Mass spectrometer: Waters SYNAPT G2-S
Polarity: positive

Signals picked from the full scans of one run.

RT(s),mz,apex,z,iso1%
621,365.207,1.6e3,-,-
621,299.171,1.4e3,-,-
623,191.201,9.7e2,-,-
623,342.240,7.3e2,-,-
628,389.206,1.2e3,-,-
628,234.241,7.5e2,-,-
630,364.177,7.4e2,-,-
631,408.247,1.2e3,-,-
631,300.727,9.9e2,-,-
631,298.706,8.4e2,-,-
632,269.190,1.0e3,-,-
635,258.244,1.4e3,-,-
635,278.194,1.1e3,-,-
639,170.973,8.6e2,-,-
639,236.724,7.7e2,-,-
641,424.241,1.1e3,-,-
641,467.281,8.8e2,-,-
641,320.227,7.9e2,-,-
641,343.208,7.6e2,-,-
642,190.198,8.4e3,-,-
642,324.183,4.0e3,-,-
642,426.257,1.6e3,1,24
642,117.999,7.8e2,-,-
644,298.169,6.8e3,-,-
644,233.238,6.2e3,-,-
644,342.754,3.5e3,1,12
644,367.223,2.7e3,1,27
644,156.146,1.4e3,-,-
644,364.776,1.2e3,-,-
644,288.769,1.1e3,-,-
644,556.410,9.6e2,-,-
644,321.735,9.4e2,2,50
644,179.115,8.1e2,-,-
646,276.278,4.9e3,1,14
646,113.106,3.1e3,-,-
646,299.714,2.1e3,-,-
646,290.709,1.5e3,-,-
646,205.637,1.1e3,-,-
646,279.763,7.6e2,-,-
646,312.731,7.5e2,-,-
649,164.659,8.5e2,-,-
651,343.254,1.6e3,2,27
651,104.117,1.6e3,-,-
651,363.266,1.3e3,-,-
651,313.235,1.1e3,-,-
651,395.048,9.6e2,-,-
653,341.209,8.0e3,-,-
653,333.749,1.7e3,2,50
653,355.270,1.5e3,-,-
653,469.296,1.4e3,1,32
653,301.229,9.5e2,-,-
653,325.185,9.2e2,-,-
653,301.284,8.5e2,2,46
653,181.684,8.2e2,-,-
655,319.318,3.7e3,1,16
655,281.143,3.4e3,-,-
655,321.234,3.3e3,-,-
655,362.358,2.5e3,1,17
655,173.172,2.5e3,-,-
655,257.692,2.1e3,2,37
655,227.158,1.9e3,2,32
655,259.252,1.7e3,-,-
655,312.229,1.7e3,-,-
655,310.288,1.3e3,-,-
655,448.438,1.1e3,-,-
655,209.148,1.0e3,-,-
655,406.801,8.7e2,-,-
655,366.732,8.0e2,-,-
655,300.165,7.9e2,-,-
655,406.300,7.3e2,-,-
657,278.710,7.7e3,-,-
657,224.725,2.4e3,-,-
657,376.789,1.5e3,2,52
657,203.205,1.5e3,-,-
657,398.310,1.3e3,2,58
657,341.747,1.3e3,-,-
657,363.766,9.2e2,-,-
657,322.804,8.6e2,-,-
657,246.746,7.9e2,-,-
660,364.274,4.0e3,2,36
660,385.794,3.8e3,-,-
660,235.670,2.8e3,-,-
660,453.303,1.4e3,-,-
660,320.743,8.5e2,-,-
662,407.314,3.6e3,1,17
662,270.197,2.1e3,-,-
662,248.677,2.0e3,2,43
662,355.769,8.8e2,-,-
662,331.809,8.5e2,-,-
664,246.245,2.5e3,-,-
664,410.263,1.8e3,-,-
666,87.091,3.5e3,-,-
666,267.765,2.4e3,-,-
666,216.212,2.3e3,-,-
666,302.291,1.6e3,-,-
666,384.786,1.4e3,2,65
666,313.238,1.4e3,2,54
666,345.332,1.4e3,-,-
666,427.825,1.2e3,-,-
666,194.692,1.1e3,-,-
666,451.287,9.0e2,-,-
666,388.372,8.8e2,-,-
666,413.313,8.1e2,-,-
668,321.750,1.4e4,2,39
668,343.270,1.4e4,2,39
668,300.230,1.2e4,2,39
668,428.833,3.6e3,2,48
668,238.103,2.6e3,-,-
668,599.447,2.1e3,-,-
668,342.211,2.0e3,-,-
668,365.791,2.0e3,-,-
668,291.717,1.8e3,-,-
668,405.397,1.7e3,-,-
668,407.813,1.4e3,2,45
668,514.370,1.3e3,-,-
668,557.409,1.2e3,1,39
668,187.628,1.1e3,-,-
668,555.375,1.0e3,-,-
668,286.227,1.0e3,-,-
670,257.190,5.6e3,-,-
670,130.132,3.9e3,-,-
670,314.921,2.1e3,3,45
670,310.804,2.0e3,-,-
670,356.273,1.2e3,-,-
670,419.828,1.0e3,-,-
670,406.306,9.9e2,-,-
670,236.171,9.3e2,-,-
670,685.528,8.9e2,-,-
671,364.790,1.2e4,2,46
671,450.353,2.9e3,1,17
671,279.211,2.8e3,2,29
671,289.285,2.5e3,2,41
671,472.376,1.2e3,-,-
671,449.348,9.8e2,-,-
671,240.165,9.4e2,-,-
671,268.265,9.3e2,-,-
671,214.150,8.8e2,-,-
674,428.325,1.1e3,-,-
674,441.348,8.4e2,-,-
674,243.530,8.1e2,-,-
674,234.240,7.5e2,-,-
674,355.786,7.4e2,-,-
676,513.368,4.5e3,-,-
676,329.267,2.1e3,-,-
676,257.879,1.2e3,-,-
676,224.726,9.4e2,-,-
676,237.732,8.3e2,-,-
678,386.310,1.1e4,2,44
678,407.829,8.3e3,1,19
678,427.289,7.5e3,1,27
678,384.249,7.3e3,1,24
678,470.328,6.9e3,-,-
678,471.873,2.1e3,-,-
678,272.224,1.8e3,3,52
678,257.876,1.8e3,-,-
678,300.574,1.6e3,-,-
678,642.487,1.6e3,1,31
678,323.263,1.5e3,-,-
678,493.394,1.4e3,1,37
678,493.902,1.3e3,2,37
678,353.844,1.3e3,-,-
678,450.855,1.3e3,-,-
678,356.278,1.2e3,-,-
678,512.336,1.2e3,-,-
678,252.201,1.1e3,-,-
678,311.306,9.8e2,-,-
678,218.644,9.0e2,-,-
678,342.940,8.9e2,-,-
678,371.966,8.8e2,-,-
678,371.292,7.5e2,-,-
678,420.328,7.5e2,-,-
680,556.408,3.2e3,-,-
680,357.959,2.1e3,-,-
680,366.295,1.0e3,-,-
680,496.342,9.4e2,-,-
680,328.594,9.1e2,-,-
680,357.624,9.0e2,-,-
680,377.798,7.9e2,-,-
682,332.323,2.4e3,-,-
682,357.287,7.9e2,-,-
682,375.364,7.6e2,-,-
682,251.696,7.3e2,-,-
686,429.349,5.7e3,2,57
686,450.869,3.9e3,2,58
686,300.917,3.9e3,-,-
686,408.330,3.7e3,2,43
686,286.571,2.7e3,3,59
686,343.614,2.3e3,3,58
686,344.277,2.1e3,-,-
686,471.330,1.9e3,1,36
686,337.610,1.1e3,-,-
686,266.549,7.9e2,-,-
686,399.318,7.8e2,-,-
688,372.307,1.7e3,-,-
688,386.985,8.1e2,-,-
690,472.388,2.7e3,2,47
690,334.758,1.4e3,-,-
690,514.914,8.6e2,2,94
692,258.213,8.1e2,-,-
692,400.658,7.5e2,-,-
694,315.264,4.3e3,-,-
694,358.301,2.8e3,3,46
694,386.653,1.6e3,-,-
694,415.346,9.6e2,-,-
694,400.999,8.5e2,-,-
696,329.945,2.5e3,-,-
696,301.251,2.3e3,-,-
696,372.641,1.6e3,-,-
696,295.242,9.1e2,-,-
699,493.908,1.4e3,2,51
701,315.598,2.0e3,3,42
705,329.610,3.6e3,-,-
705,358.972,9.2e2,3,37
705,344.625,8.9e2,-,-
705,356.275,7.7e2,-,-
707,343.957,3.8e3,-,-
707,132.014,9.3e2,-,-
707,401.676,7.5e2,-,-
707,515.429,7.5e2,2,68
707,411.084,7.4e2,-,-
709,358.303,2.8e3,1,12
709,314.919,1.1e3,-,-
709,401.003,8.3e2,-,-
718,161.048,9.0e2,-,-
720,342.211,1.5e3,-,-
720,330.278,1.1e3,-,-
720,343.949,9.8e2,-,-
722,344.291,1.8e3,-,-
727,299.717,1.2e3,-,-
727,301.585,9.1e2,-,-
729,325.186,9.1e2,-,-
729,263.053,7.8e2,-,-
731,329.270,8.6e2,-,-
733,257.125,8.4e2,-,-
741,104.999,1.7e3,-,-
747,319.317,8.4e2,-,-
761,372.649,1.9e3,-,-
761,322.752,1.0e3,-,-
761,363.192,9.9e2,-,-
761,237.050,9.8e2,-,-
765,337.089,1.0e3,-,-
765,493.909,8.5e2,2,54
767,314.919,9.7e2,-,-
771,372.984,1.3e3,-,-
772,386.995,1.4e3,-,-
772,401.342,1.3e3,3,52
772,381.204,8.6e2,-,-
772,472.394,8.2e2,-,-
772,389.206,7.9e2,-,-
773,279.128,1.4e3,-,-
773,358.633,9.1e2,-,-
780,301.232,8.9e2,-,-
782,107.015,7.6e2,-,-
785,451.371,9.7e2,-,-
785,321.235,1.9e3,-,-
785,377.207,7.8e2,-,-
787,272.557,8.4e2,-,-
787,279.710,7.9e2,-,-
790,257.125,7.3e2,-,-
794,344.274,1.3e3,-,-
796,329.267,1.1e3,-,-
796,372.307,7.5e2,-,-
800,130.132,1.4e3,-,-
800,407.317,8.0e2,-,-
800,356.277,7.6e2,-,-
800,401.336,7.4e2,-,-
802,387.331,8.3e2,3,44
811,136.011,8.6e2,-,-
817,161.048,1.2e3,-,-
817,365.793,1.1e3,-,-
821,387.329,8.8e2,-,-
825,299.715,1.1e3,-,-
825,236.171,7.7e2,-,-
825,342.211,1.1e3,-,-
825,314.921,7.6e2,-,-
828,365.790,7.9e2,-,-
834,372.306,8.2e2,-,-
838,136.009,1.2e3,-,-
838,272.224,1.1e3,-,-
838,372.984,8.9e2,3,35
845,343.953,1.2e3,-,-
845,263.051,7.6e2,-,-
845,257.878,7.6e2,-,-
855,137.005,9.8e2,-,-
863,315.598,1.2e3,-,-
863,313.236,9.1e2,-,-
868,389.206,9.3e2,-,-
870,194.972,1.2e3,-,-
870,393.072,8.2e2,-,-
872,248.678,1.1e3,-,-
873,387.313,8.5e2,-,-
875,386.997,1.0e3,-,-
876,372.982,7.8e2,-,-
881,329.944,1.2e3,-,-
883,354.156,8.5e2,1,22
884,103.020,1.8e3,-,-
886,391.040,1.5e3,1,36
886,357.957,8.6e2,-,-
888,237.051,1.2e3,-,-
897,428.061,1.2e3,-,-
897,411.087,8.2e2,-,-
897,344.275,7.6e2,-,-
897,257.877,7.6e2,3,42
900,257.126,8.2e2,-,-
900,329.267,7.6e2,-,-
901,343.957,1.5e3,-,-
901,136.009,1.4e3,-,-
901,357.959,7.7e2,-,-
901,401.341,1.2e3,-,-
901,161.048,8.4e2,-,-
903,139.999,1.1e3,-,-
909,311.036,1.2e3,-,-
909,344.288,8.1e2,-,-
911,314.920,7.4e2,-,-
913,472.390,8.6e2,-,-
915,427.059,4.2e3,-,-
915,428.834,7.3e2,-,-
915,235.054,2.6e4,1,12
915,135.008,1.6e4,-,-
915,249.069,7.9e3,1,14
915,269.107,1.3e3,-,-
915,233.008,1.1e3,-,-
915,313.027,1.0e3,-,-
915,445.068,9.2e2,-,-
915,393.072,8.1e2,-,-
915,315.595,8.0e2,-,-
915,98.974,3.2e3,-,-
915,386.999,1.4e3,3,49
921,364.274,1.1e3,-,-
921,301.254,9.9e2,-,-
921,401.333,7.4e2,-,-
922,372.984,8.3e2,3,48
922,205.638,8.1e2,-,-
922,213.091,8.0e2,-,-
924,248.675,1.0e3,-,-
928,427.289,1.7e3,1,28
928,407.315,8.5e2,-,-
928,238.018,1.1e3,-,-
928,255.129,9.0e3,1,15
928,251.018,3.4e3,-,-
928,311.036,1.2e3,-,-
928,385.796,1.0e3,-,-
932,411.090,8.3e2,-,-
933,315.598,8.1e2,3,53
933,301.250,7.6e2,-,-
938,301.254,7.7e2,-,-
941,300.917,1.3e3,-,-
941,363.191,7.4e2,-,-
941,409.049,2.5e3,-,-
941,256.131,1.4e3,-,-
941,340.178,1.0e3,-,-
941,358.305,8.0e2,-,-
947,311.036,7.3e2,-,-
948,299.712,7.3e2,-,-
951,232.045,3.6e3,-,-
953,237.017,5.4e3,-,-
957,338.077,1.1e3,-,-
959,223.040,2.0e3,-,-
959,248.678,7.8e2,-,-
963,205.030,8.1e2,-,-
964,239.053,1.0e3,-,-
964,232.546,9.9e2,-,-
966,237.055,8.3e2,-,-
966,176.069,2.8e3,-,-
967,156.958,7.8e2,-,-
967,395.049,9.6e2,1,28
974,251.027,7.3e2,-,-
974,214.035,1.4e3,-,-
977,297.137,2.1e3,-,-
979,213.090,7.9e2,-,-
985,347.169,1.0e3,-,-
999,381.124,1.1e3,-,-
1003,156.958,8.7e2,-,-
1005,161.048,8.1e2,-,-
1009,263.050,9.6e2,-,-
1011,820.698,9.3e2,-,-
1011,337.080,8.6e2,1,24
1011,808.696,8.4e2,-,-
1014,794.685,9.2e2,1,49
1015,796.697,7.6e2,-,-
1015,848.726,7.9e2,1,67
1015,808.701,9.3e2,1,64
1015,823.717,7.9e2,-,-
1015,796.705,7.5e2,-,-
1017,822.715,1.3e3,-,-
1018,848.730,8.6e2,-,-
1029,848.736,7.9e2,1,65
1037,850.743,9.9e2,-,-
1042,348.165,7.4e2,-,-
1043,876.757,9.5e2,-,-
1047,334.167,1.5e3,-,-
1047,236.055,1.1e3,-,-
1047,824.728,9.9e2,-,-
1050,161.048,8.2e2,-,-
1053,298.139,7.6e2,-,-
1054,363.192,8.2e2,-,-
1056,333.322,1.0e3,-,-
1056,395.049,7.4e2,-,-
1058,364.176,2.3e3,-,-
1058,213.090,1.3e3,-,-
